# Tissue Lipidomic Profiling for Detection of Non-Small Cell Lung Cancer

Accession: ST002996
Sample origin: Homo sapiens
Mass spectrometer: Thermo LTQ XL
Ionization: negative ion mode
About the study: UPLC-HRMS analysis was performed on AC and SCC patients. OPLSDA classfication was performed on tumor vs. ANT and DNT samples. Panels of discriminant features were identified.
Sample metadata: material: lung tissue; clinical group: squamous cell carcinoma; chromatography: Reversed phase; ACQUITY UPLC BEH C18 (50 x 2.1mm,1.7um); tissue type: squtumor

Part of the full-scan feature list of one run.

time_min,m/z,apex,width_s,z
2.63,446.331,5.2e4,10,-
2.65,120.055,1.8e5,162,-
2.65,480.324,1.3e5,11,-
2.65,472.347,6.9e4,12,-
2.65,308.040,5.0e4,21,-
2.67,666.436,1.3e5,11,1
2.67,582.415,6.4e4,14,-
2.67,353.306,5.4e4,13,-
2.69,923.507,8.4e4,30,-
2.69,608.430,7.9e4,13,-
2.71,518.362,2.1e5,12,1
2.71,580.363,1.2e5,17,1
2.71,606.379,7.2e4,18,-
2.71,271.045,7.0e4,14,-
2.73,165.041,4.7e4,21,-
2.75,162.981,1.3e5,260,-
2.75,192.031,6.1e4,159,-
2.75,692.451,5.2e4,13,-
2.77,187.907,4.8e4,22,-
2.81,249.978,5.7e4,39,-
2.82,528.427,3.9e5,13,1
2.82,509.331,3.2e5,13,1
2.82,365.343,2.3e5,12,-
2.82,634.446,1.2e5,11,1
2.82,135.055,1.1e5,199,-
2.84,554.443,3.2e5,13,1
2.84,607.386,1.5e5,15,1
2.84,144.102,5.9e4,11,-
2.86,339.327,3.0e5,13,1
2.88,457.107,6.5e4,28,-
2.90,280.983,4.7e4,31,-
2.92,219.041,1.1e5,27,-
2.92,544.377,9.9e4,13,1
2.92,327.291,9.1e4,12,-
2.92,154.014,4.9e4,50,-
2.94,1124.914,3.1e5,12,1
2.94,1078.909,8.9e4,13,-
2.94,441.338,4.6e4,8,-
2.96,1192.903,1.1e5,11,-
2.98,456.105,2.1e5,30,-
